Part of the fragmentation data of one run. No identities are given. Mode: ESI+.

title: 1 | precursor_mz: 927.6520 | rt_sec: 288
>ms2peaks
702.000 / 1
701.483 / 2
611.307 / 1
495.343 / 2
494.335 / 11
493.330 / 41
477.326 / 4
476.818 / 1
476.323 / 28
475.828 / 3
475.753 / 1
475.323 / 100
475.188 / 1
455.343 / 2
453.337 / 2
419.248 / 2
363.175 / 3
308.111 / 1
271.195 / 1
251.046 / 2

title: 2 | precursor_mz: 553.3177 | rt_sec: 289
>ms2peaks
553.316 / 2
493.317 / 1
476.306 / 6
475.299 / 29
420.240 / 8
419.236 / 57
381.182 / 1
379.414 / 1
371.100 / 1
364.178 / 13
363.716 / 1
363.173 / 100
363.090 / 1
362.278 / 1
325.117 / 1
308.117 / 10
307.110 / 54
307.051 / 1
299.058 / 2
287.009 / 1
285.013 / 1
269.056 / 5
252.048 / 11
251.048 / 75
250.979 / 1
233.045 / 2
225.039 / 3
175.015 / 4
158.943 / 1
153.919 / 1
152.072 / 1
147.118 / 1
133.092 / 1
79.019 / 4

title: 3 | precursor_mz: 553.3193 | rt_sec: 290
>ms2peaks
476.305 / 5
475.300 / 25
475.210 / 2
420.242 / 10
419.237 / 47
381.188 / 4
364.176 / 9
364.112 / 2
363.173 / 85
363.072 / 1
325.124 / 1
309.114 / 2
308.111 / 7
307.111 / 56
307.067 / 2
299.055 / 2
291.074 / 1
269.060 / 3
256.315 / 1
252.050 / 10
251.872 / 1
251.219 / 1
251.047 / 100
233.035 / 3
225.046 / 2
223.895 / 1
175.016 / 3
173.096 / 1
153.067 / 1
147.118 / 3
91.054 / 4
79.020 / 3
76.935 / 1

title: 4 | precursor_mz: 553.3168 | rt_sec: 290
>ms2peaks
489.297 / 1
476.301 / 9
475.303 / 22
421.235 / 2
420.239 / 9
419.237 / 50
381.188 / 2
364.178 / 11
364.137 / 1
363.173 / 79
363.085 / 3
355.072 / 2
308.108 / 5
307.109 / 38
307.027 / 2
305.280 / 1
299.064 / 2
299.044 / 1
252.049 / 13
251.824 / 1
251.048 / 100
251.011 / 3
250.061 / 2
244.036 / 2
225.043 / 4
193.022 / 2
153.071 / 2
147.119 / 7
145.104 / 2
141.091 / 2
133.063 / 1
130.162 / 1
127.890 / 1
107.088 / 2
92.058 / 2
79.018 / 4

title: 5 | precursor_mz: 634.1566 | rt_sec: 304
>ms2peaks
634.153 / 100
604.518 / 1
599.264 / 2
587.436 / 2
587.174 / 2
491.026 / 1
417.279 / 3
391.162 / 1
379.181 / 2
375.260 / 2
367.723 / 1
365.851 / 1
365.149 / 2
359.987 / 1
359.068 / 1
358.073 / 2
353.882 / 1
347.138 / 2
341.162 / 1
328.879 / 1
323.149 / 1
301.059 / 2
296.944 / 1
278.221 / 1
277.212 / 1
233.015 / 1
228.042 / 1
227.045 / 3
225.060 / 2
190.040 / 2
164.914 / 2
161.134 / 2
135.970 / 1
125.096 / 1
111.116 / 1
101.070 / 2

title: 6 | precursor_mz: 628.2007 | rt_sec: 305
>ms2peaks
445.115 / 12
429.091 / 11
373.092 / 5
372.103 / 16
371.103 / 38
360.024 / 6
359.027 / 14
357.076 / 10
357.041 / 4
356.070 / 13
355.071 / 88
303.015 / 9
301.060 / 9
300.062 / 23
299.064 / 96
297.081 / 13
287.009 / 7
286.013 / 16
285.011 / 49
284.033 / 4
283.031 / 20
281.053 / 12
267.002 / 13
227.023 / 11
226.045 / 24
225.042 / 100
224.064 / 6
223.066 / 35
184.890 / 3
169.033 / 4
167.055 / 14
165.078 / 3
151.026 / 3
149.046 / 4
91.057 / 15
73.046 / 23

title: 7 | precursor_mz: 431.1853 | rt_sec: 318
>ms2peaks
431.181 / 100
417.145 / 3
416.153 / 18
416.056 / 1
415.146 / 32
415.084 / 1
415.022 / 2
402.132 / 2
401.348 / 1
401.128 / 6
400.120 / 4
375.136 / 1
344.235 / 1
319.021 / 1
311.303 / 1
279.088 / 1
265.059 / 1
264.115 / 1
264.087 / 1
232.944 / 2
226.955 / 3
218.060 / 1
213.003 / 1
202.051 / 1
189.013 / 2
183.034 / 1
171.018 / 1
168.116 / 1
157.101 / 1
150.102 / 2
142.828 / 2
137.131 / 1
134.998 / 1
134.085 / 3
133.064 / 1
119.084 / 4

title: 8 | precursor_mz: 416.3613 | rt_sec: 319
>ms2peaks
354.032 / 2
339.348 / 10
338.343 / 66
321.318 / 17
304.311 / 2
303.312 / 9
261.256 / 2
247.244 / 2
240.233 / 3
212.202 / 4
198.186 / 2
198.167 / 2
184.175 / 4
163.149 / 4
149.133 / 6
142.120 / 2
139.114 / 3
135.117 / 3
128.106 / 5
125.130 / 2
125.095 / 3
123.115 / 2
121.102 / 3
119.088 / 2
114.091 / 10
109.103 / 3
107.088 / 5
97.101 / 3
97.064 / 4
95.088 / 4
93.072 / 2
86.059 / 3
83.084 / 6
81.069 / 2
79.020 / 100
70.080 / 2

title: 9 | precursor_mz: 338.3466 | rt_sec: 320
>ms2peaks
322.323 / 29
321.313 / 94
303.305 / 86
251.241 / 24
240.231 / 34
239.104 / 26
233.228 / 22
226.224 / 31
212.201 / 32
198.187 / 27
184.169 / 41
170.156 / 24
167.146 / 22
165.165 / 26
163.148 / 28
156.138 / 32
151.151 / 30
149.134 / 42
142.122 / 47
139.112 / 52
135.118 / 55
125.096 / 26
121.100 / 28
114.089 / 29
111.115 / 27
111.082 / 42
109.101 / 32
100.076 / 97
97.102 / 33
95.087 / 21
93.071 / 67
86.060 / 44
83.085 / 100
81.069 / 99
79.053 / 26
72.045 / 42

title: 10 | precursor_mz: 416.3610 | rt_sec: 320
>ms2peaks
377.037 / 9
339.339 / 20
338.341 / 73
338.052 / 5
336.104 / 7
322.322 / 10
303.903 / 9
303.822 / 7
297.077 / 11
296.294 / 12
285.124 / 9
219.218 / 12
214.031 / 7
203.021 / 11
200.867 / 10
196.061 / 8
195.174 / 9
194.872 / 12
191.188 / 25
170.124 / 12
141.952 / 8
140.079 / 16
139.152 / 10
120.088 / 23
114.963 / 14
109.098 / 4
100.080 / 13
98.068 / 11
97.097 / 14
83.086 / 23
81.016 / 9
80.024 / 18
79.019 / 100
71.084 / 13

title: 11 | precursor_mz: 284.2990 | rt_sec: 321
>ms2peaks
284.297 / 100
261.892 / 2
246.903 / 2
233.902 / 6
230.862 / 3
228.894 / 23
228.839 / 4
220.869 / 7
215.877 / 4
210.892 / 4
202.873 / 5
198.955 / 4
192.875 / 3
150.090 / 5
146.070 / 4
140.985 / 6
128.966 / 2
117.983 / 5
115.967 / 5
94.944 / 2
85.088 / 4
84.081 / 6
81.016 / 5
70.061 / 5

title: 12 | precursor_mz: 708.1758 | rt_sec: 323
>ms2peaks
708.172 / 100
690.633 / 1
585.746 / 1
580.501 / 1
573.432 / 1
549.705 / 1
541.008 / 1
453.349 / 1
432.089 / 1
412.187 / 1
402.211 / 1
382.966 / 1
375.102 / 1
371.163 / 1
362.008 / 1
358.074 / 1
345.402 / 1
342.783 / 1
331.197 / 1
306.015 / 1
303.064 / 1
302.061 / 1
292.303 / 1
268.991 / 1
239.990 / 1
227.212 / 1
227.051 / 1
223.201 / 1
201.167 / 1
190.881 / 1
144.102 / 1
124.113 / 1
106.967 / 1
95.086 / 1
91.055 / 1
90.977 / 1

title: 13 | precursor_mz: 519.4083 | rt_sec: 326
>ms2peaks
519.404 / 100
513.421 / 1
509.802 / 1
463.292 / 2
456.190 / 1
444.286 / 2
442.314 / 1
425.039 / 1
406.247 / 2
373.136 / 2
365.373 / 2
353.145 / 1
351.824 / 1
320.207 / 2
319.225 / 26
301.071 / 2
299.071 / 2
247.020 / 1
236.929 / 1
211.004 / 1
200.866 / 1
170.963 / 1
164.923 / 2
127.035 / 1
118.981 / 3
110.103 / 1
109.011 / 2
108.086 / 2
80.949 / 3

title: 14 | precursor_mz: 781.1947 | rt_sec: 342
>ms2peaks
781.191 / 100
714.630 / 1
448.130 / 1
438.190 / 1
433.063 / 1
431.090 / 1
375.092 / 1
374.092 / 3
373.100 / 4
371.161 / 1
359.068 / 1
358.066 / 2
357.075 / 3
356.359 / 1
356.066 / 1
304.019 / 1
301.060 / 3
300.069 / 3
299.058 / 1
285.066 / 1
285.024 / 1
284.828 / 1
283.037 / 1
281.055 / 1
278.958 / 1
267.125 / 1
229.045 / 1
227.045 / 2
226.047 / 2
225.889 / 1
225.045 / 6
224.063 / 1
223.062 / 2
216.925 / 1
124.048 / 1
91.061 / 1

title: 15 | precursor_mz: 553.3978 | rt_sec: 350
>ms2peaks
553.392 / 100
550.829 / 1
504.024 / 1
494.350 / 1
485.112 / 2
469.090 / 1
441.674 / 2
399.826 / 1
390.874 / 1
363.178 / 3
358.755 / 1
355.075 / 1
333.156 / 1
332.831 / 1
315.181 / 1
314.187 / 11
313.181 / 85
313.141 / 1
285.831 / 2
285.010 / 2
282.278 / 1
281.296 / 2
263.201 / 3
262.867 / 1
251.046 / 1
247.987 / 1
225.051 / 1
223.977 / 2
216.927 / 1
212.828 / 2
192.102 / 1
144.992 / 1
144.063 / 1
91.057 / 3
82.945 / 1
71.085 / 1

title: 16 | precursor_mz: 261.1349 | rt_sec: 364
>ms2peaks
261.132 / 100
251.913 / 13
247.907 / 5
230.879 / 6
202.123 / 6
194.009 / 9
192.955 / 9
190.015 / 6
189.088 / 6
180.998 / 5
179.103 / 5
176.008 / 5
172.959 / 5
170.995 / 42
157.929 / 4
157.102 / 5
156.045 / 7
154.946 / 6
152.967 / 5
152.910 / 5
151.974 / 5
145.069 / 8
144.948 / 6
140.932 / 8
133.975 / 6
124.931 / 6
123.924 / 13
121.065 / 5
118.072 / 8
116.966 / 13
111.041 / 6
110.958 / 5
107.065 / 7
93.960 / 5
90.978 / 8
79.019 / 10

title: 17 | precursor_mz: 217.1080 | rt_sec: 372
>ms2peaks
217.106 / 100
195.906 / 10
187.929 / 10
179.896 / 22
175.132 / 8
171.948 / 7
168.937 / 12
153.939 / 8
151.937 / 5
118.972 / 12
94.899 / 10

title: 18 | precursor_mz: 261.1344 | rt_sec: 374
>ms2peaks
261.132 / 100
256.897 / 5
243.891 / 6
233.907 / 5
229.907 / 4
228.898 / 5
220.864 / 4
194.009 / 12
193.969 / 7
189.994 / 5
189.122 / 7
189.087 / 5
189.010 / 9
184.937 / 7
182.944 / 8
170.998 / 17
164.107 / 8
162.946 / 4
158.947 / 6
156.967 / 13
155.050 / 5
154.946 / 8
152.989 / 7
143.088 / 5
142.945 / 5
138.950 / 6
137.933 / 7
133.972 / 13
128.968 / 5
126.965 / 4
121.096 / 6
116.972 / 7
107.045 / 5
106.071 / 6
92.949 / 5
79.015 / 8

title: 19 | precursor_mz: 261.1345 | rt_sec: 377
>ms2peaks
261.131 / 100
256.889 / 3
245.149 / 3
238.876 / 5
215.105 / 5
212.027 / 5
206.122 / 7
203.890 / 3
194.014 / 18
190.916 / 4
189.095 / 6
189.007 / 10
182.946 / 8
180.989 / 3
175.999 / 4
172.989 / 3
171.069 / 3
170.993 / 16
152.985 / 3
150.931 / 3
145.073 / 7
134.103 / 4
133.973 / 12
132.055 / 12
123.064 / 3
121.069 / 4
116.966 / 4
115.965 / 4
111.108 / 4
110.957 / 5
107.946 / 3
105.070 / 5
102.947 / 6
81.014 / 4
79.054 / 3
74.937 / 6

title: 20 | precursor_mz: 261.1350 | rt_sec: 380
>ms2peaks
261.132 / 100
243.888 / 6
238.009 / 2
233.905 / 3
228.894 / 3
204.011 / 3
194.011 / 6
181.000 / 8
178.142 / 2
172.955 / 3
170.996 / 16
170.960 / 2
166.940 / 6
165.088 / 3
164.107 / 3
164.084 / 4
161.984 / 3
156.964 / 4
154.946 / 5
145.061 / 2
141.071 / 3
136.956 / 2
132.919 / 3
131.043 / 3
128.063 / 4
124.937 / 3
116.971 / 6
110.959 / 8
102.944 / 4
92.946 / 9

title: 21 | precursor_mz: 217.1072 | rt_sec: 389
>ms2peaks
217.106 / 100
193.928 / 5
153.940 / 17
121.030 / 10
120.982 / 5
109.079 / 11
94.900 / 7
80.946 / 9

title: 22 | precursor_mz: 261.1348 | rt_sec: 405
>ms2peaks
261.132 / 100
256.889 / 2
251.909 / 2
238.883 / 7
205.122 / 2
203.896 / 3
196.008 / 1
194.011 / 16
180.991 / 3
179.110 / 3
176.006 / 3
170.998 / 12
164.970 / 2
161.098 / 7
154.948 / 1
152.987 / 4
152.947 / 3
150.931 / 2
147.080 / 3
146.072 / 3
145.057 / 3
133.063 / 5
131.963 / 3
131.085 / 3
128.974 / 2
126.933 / 2
122.065 / 5
110.959 / 2
107.049 / 3
105.072 / 2
105.044 / 5
93.962 / 2
92.948 / 5
74.935 / 4

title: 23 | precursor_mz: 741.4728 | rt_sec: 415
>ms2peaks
686.431 / 1
685.439 / 8
665.469 / 6
664.461 / 28
664.379 / 1
663.458 / 100
663.374 / 2
663.295 / 1
609.403 / 4
608.398 / 23
607.394 / 52
607.260 / 2
553.337 / 5
552.337 / 15
551.331 / 45
551.270 / 2
551.117 / 2
498.279 / 2
497.472 / 1
497.272 / 3
496.274 / 27
495.267 / 90
441.213 / 4
440.208 / 11
439.206 / 65
439.095 / 1
384.146 / 10
383.141 / 42
363.171 / 3
328.073 / 4
327.078 / 16
307.110 / 9
251.046 / 5
226.954 / 1
147.117 / 5
80.948 / 2

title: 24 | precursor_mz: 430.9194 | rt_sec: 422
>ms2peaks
415.242 / 4
384.143 / 3
296.135 / 3
295.158 / 5
295.096 / 5
228.992 / 5
227.950 / 5
226.952 / 100
205.089 / 6
190.904 / 4
187.016 / 5
184.893 / 4
165.054 / 4
160.957 / 6
158.966 / 75
156.943 / 8
153.961 / 4
148.074 / 7
147.005 / 5
143.009 / 6
97.103 / 6
90.977 / 96

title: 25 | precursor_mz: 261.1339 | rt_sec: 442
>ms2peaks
261.133 / 100
245.143 / 4
238.878 / 6
233.904 / 6
228.893 / 7
221.902 / 4
220.172 / 3
215.897 / 5
205.134 / 7
204.102 / 4
196.008 / 4
194.015 / 7
184.938 / 4
180.991 / 6
178.123 / 3
175.112 / 5
174.071 / 3
170.997 / 14
166.946 / 6
162.939 / 4
161.138 / 7
161.102 / 3
154.966 / 4
132.989 / 6
132.057 / 4
130.154 / 4
128.065 / 3
124.964 / 6
123.044 / 6
115.968 / 4
107.048 / 10
95.052 / 5

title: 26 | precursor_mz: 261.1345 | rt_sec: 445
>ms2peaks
261.132 / 100
256.892 / 9
238.999 / 2
233.894 / 2
230.876 / 3
220.135 / 3
212.012 / 4
189.006 / 9
174.068 / 3
170.994 / 13
170.068 / 5
165.079 / 3
164.113 / 5
161.081 / 5
159.075 / 2
154.950 / 2
153.092 / 5
152.992 / 2
149.097 / 5
148.088 / 3
139.075 / 2
137.073 / 4
132.988 / 4
130.072 / 3
129.070 / 4
128.138 / 5
123.045 / 6
120.948 / 5
116.971 / 4
110.954 / 4
106.040 / 3
105.063 / 5
81.043 / 5

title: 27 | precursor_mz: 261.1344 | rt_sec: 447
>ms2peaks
261.132 / 100
238.883 / 3
228.899 / 3
204.107 / 3
194.010 / 3
179.009 / 2
174.072 / 2
170.997 / 15
165.952 / 3
162.981 / 3
155.957 / 3
154.947 / 10
145.100 / 2
138.956 / 3
133.061 / 2
131.055 / 3
120.148 / 5
91.036 / 3
74.876 / 4

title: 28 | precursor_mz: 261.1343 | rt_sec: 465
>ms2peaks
232.096 / 14
228.900 / 23
220.138 / 18
206.125 / 24
199.150 / 13
193.966 / 20
188.122 / 23
187.079 / 18
179.105 / 12
173.096 / 31
164.108 / 14
164.073 / 17
161.094 / 14
159.079 / 24
155.056 / 13
147.080 / 19
146.073 / 31
145.103 / 25
144.052 / 18
143.095 / 12
133.062 / 100
123.049 / 37
121.066 / 19
107.047 / 20
104.050 / 16
91.055 / 47

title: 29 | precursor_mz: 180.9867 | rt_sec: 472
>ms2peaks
172.940 / 10
170.962 / 20
163.032 / 13
162.947 / 34
158.976 / 20
156.945 / 15
154.962 / 11
153.921 / 12
152.953 / 100
140.954 / 27
139.964 / 18
138.934 / 36
137.930 / 12
136.950 / 30
134.957 / 47
132.962 / 13
132.933 / 17
130.920 / 26
129.965 / 15
122.943 / 57
120.927 / 34
116.949 / 12
113.966 / 12
112.974 / 10
111.971 / 46
105.955 / 11
102.971 / 32
102.914 / 36
102.871 / 11
97.951 / 14
96.939 / 12
93.955 / 18
90.947 / 35
84.955 / 41
79.021 / 46
72.936 / 66

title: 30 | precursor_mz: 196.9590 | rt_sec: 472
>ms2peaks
172.911 / 18
168.993 / 12
168.966 / 6
167.978 / 22
156.978 / 8
155.984 / 17
152.969 / 85
151.928 / 19
150.949 / 42
145.987 / 14
145.879 / 19
141.919 / 25
140.925 / 6
138.950 / 18
137.969 / 20
134.957 / 100
134.919 / 10
133.922 / 22
127.978 / 14
120.939 / 21
119.961 / 17
119.933 / 36
109.943 / 19
108.961 / 17
106.962 / 11
104.959 / 10
101.951 / 27
94.940 / 21
90.944 / 14
87.907 / 14
84.961 / 13
73.939 / 18
72.935 / 71

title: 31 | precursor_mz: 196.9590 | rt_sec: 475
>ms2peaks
187.005 / 11
179.944 / 9
172.951 / 7
168.970 / 11
166.941 / 15
156.944 / 8
155.968 / 8
153.982 / 14
152.966 / 45
150.947 / 19
143.984 / 15
138.953 / 8
137.916 / 7
136.934 / 7
135.926 / 11
134.957 / 100
132.952 / 10
132.936 / 6
129.928 / 6
126.923 / 7
124.952 / 8
121.991 / 5
121.932 / 8
120.926 / 7
119.941 / 7
118.944 / 6
109.965 / 7
106.937 / 10
104.014 / 7
100.911 / 10
95.005 / 8
90.949 / 8
90.924 / 8
88.951 / 7
85.036 / 14
74.960 / 6

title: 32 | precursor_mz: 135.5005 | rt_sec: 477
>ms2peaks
133.917 / 4
130.969 / 5
128.949 / 3
126.975 / 4
125.008 / 4
119.946 / 6
119.924 / 4
116.909 / 8
113.967 / 3
108.961 / 29
108.013 / 7
106.924 / 5
106.001 / 5
104.014 / 13
100.941 / 13
100.919 / 8
97.004 / 5
96.125 / 3
96.064 / 4
95.999 / 32
95.107 / 5
95.010 / 100
93.975 / 6
90.980 / 4
90.948 / 7
88.969 / 6
88.913 / 4
87.904 / 11
86.992 / 32
86.003 / 14
85.950 / 4
77.987 / 22
72.938 / 9
71.926 / 5
70.959 / 5
70.940 / 3

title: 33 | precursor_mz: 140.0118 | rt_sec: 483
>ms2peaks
126.970 / 6
125.977 / 21
124.964 / 16
119.016 / 8
118.999 / 6
118.017 / 7
116.968 / 14
115.020 / 7
110.007 / 8
109.902 / 7
108.972 / 8
108.009 / 8
106.958 / 6
101.992 / 8
99.004 / 67
97.998 / 10
97.008 / 100
95.996 / 7
92.072 / 9
91.980 / 7
90.990 / 14
88.992 / 8
87.001 / 8
80.990 / 40
78.995 / 52
76.967 / 9
70.892 / 9

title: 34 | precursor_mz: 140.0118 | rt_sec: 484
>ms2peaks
135.972 / 4
127.949 / 9
125.975 / 16
125.003 / 7
124.966 / 45
123.977 / 13
122.989 / 3
119.016 / 10
118.993 / 4
117.015 / 7
115.019 / 4
110.010 / 10
109.979 / 5
108.999 / 4
106.957 / 6
106.942 / 8
104.971 / 5
99.004 / 65
98.971 / 5
97.008 / 100
90.989 / 5
89.999 / 7
88.992 / 16
80.992 / 10
79.986 / 4
78.993 / 23

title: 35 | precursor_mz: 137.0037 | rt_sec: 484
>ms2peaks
125.009 / 2
118.950 / 3
116.006 / 22
109.990 / 2
108.959 / 4
107.001 / 3
104.014 / 34
103.996 / 7
102.952 / 7
100.937 / 4
99.006 / 3
97.004 / 11
96.980 / 2
95.999 / 91
95.009 / 100
94.101 / 2
90.946 / 2
89.999 / 2
87.997 / 12
87.933 / 2
86.993 / 79
86.039 / 3
86.002 / 16
79.020 / 2
78.987 / 3
77.987 / 19
76.997 / 13
74.991 / 4

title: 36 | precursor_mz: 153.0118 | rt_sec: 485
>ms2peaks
150.953 / 10
141.989 / 9
141.017 / 29
140.980 / 29
139.002 / 6
138.952 / 13
135.929 / 6
134.920 / 6
123.010 / 13
120.942 / 4
118.018 / 7
117.918 / 5
115.021 / 6
110.019 / 24
109.010 / 5
108.990 / 4
108.958 / 16
106.976 / 8
105.917 / 5
104.996 / 17
104.959 / 6
102.932 / 3
101.014 / 12
100.942 / 8
98.946 / 3
97.008 / 100
92.946 / 3
91.952 / 5
90.977 / 9
90.947 / 42
88.993 / 9
87.904 / 13
79.022 / 14
78.996 / 26
78.016 / 4
72.936 / 25

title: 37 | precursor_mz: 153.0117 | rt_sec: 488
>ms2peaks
141.988 / 15
141.017 / 12
140.980 / 12
138.951 / 8
135.983 / 2
135.928 / 5
134.920 / 6
132.015 / 6
127.000 / 4
123.980 / 4
123.011 / 10
122.970 / 10
120.941 / 8
117.918 / 3
115.021 / 4
110.021 / 12
109.010 / 7
108.991 / 9
108.958 / 11
106.980 / 3
104.992 / 4
104.956 / 4
101.015 / 17
100.943 / 10
97.008 / 100
92.008 / 4
90.979 / 9
90.947 / 29
90.932 / 5
88.994 / 11
88.969 / 4
87.906 / 15
81.000 / 4
79.020 / 15
78.997 / 30
72.936 / 13

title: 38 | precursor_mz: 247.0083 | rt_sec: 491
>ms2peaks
204.940 / 8
189.917 / 7
188.931 / 2
188.008 / 2
187.003 / 70
186.929 / 47
186.044 / 2
185.008 / 3
177.018 / 2
171.905 / 22
168.993 / 26
168.917 / 17
159.007 / 100
158.111 / 3
153.941 / 2
153.894 / 10
153.875 / 3
152.933 / 2
151.961 / 2
144.935 / 2
143.983 / 22
143.011 / 30
142.974 / 2
140.997 / 20
128.928 / 2
125.972 / 2
125.002 / 18
124.087 / 2
123.007 / 2
118.911 / 3
109.978 / 3
108.913 / 9
99.004 / 3
97.007 / 2
91.950 / 2
90.905 / 8

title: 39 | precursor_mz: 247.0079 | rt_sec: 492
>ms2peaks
247.008 / 3
204.934 / 3
189.914 / 3
188.922 / 4
187.004 / 68
186.929 / 45
173.898 / 2
172.903 / 2
171.977 / 5
171.905 / 18
168.993 / 31
168.918 / 14
160.005 / 2
159.007 / 100
158.972 / 3
153.939 / 2
153.895 / 7
145.021 / 2
143.983 / 37
143.013 / 43
142.923 / 2
140.997 / 17
139.007 / 3
127.988 / 4
126.923 / 3
125.969 / 2
125.003 / 26
120.993 / 2
117.909 / 2
109.977 / 3
108.914 / 2
101.006 / 2
99.004 / 7
97.009 / 5
90.902 / 7
80.025 / 2

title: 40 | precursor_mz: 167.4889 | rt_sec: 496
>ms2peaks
157.008 / 11
152.969 / 74
152.931 / 24
150.951 / 15
141.024 / 10
140.981 / 9
138.995 / 11
138.953 / 21
135.922 / 9
134.957 / 100
134.921 / 45
126.979 / 9
125.988 / 8
120.980 / 9
120.943 / 17
119.933 / 13
116.907 / 10
114.989 / 8
111.004 / 16
109.010 / 19
108.960 / 19
108.019 / 25
102.990 / 9
101.998 / 40
100.992 / 17
100.001 / 55
97.009 / 15
92.994 / 17
91.987 / 14
90.991 / 9
90.948 / 32
88.914 / 18
88.011 / 9
79.020 / 30
78.012 / 11
72.930 / 15

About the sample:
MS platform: Maxis II HD Bruker q-TOF
Run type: standard
Data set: NIH NPAC ACONN Natural Products 2179 Standards analyzed by untargeted LC-MS/MS in positive ion mode part 2
Tags: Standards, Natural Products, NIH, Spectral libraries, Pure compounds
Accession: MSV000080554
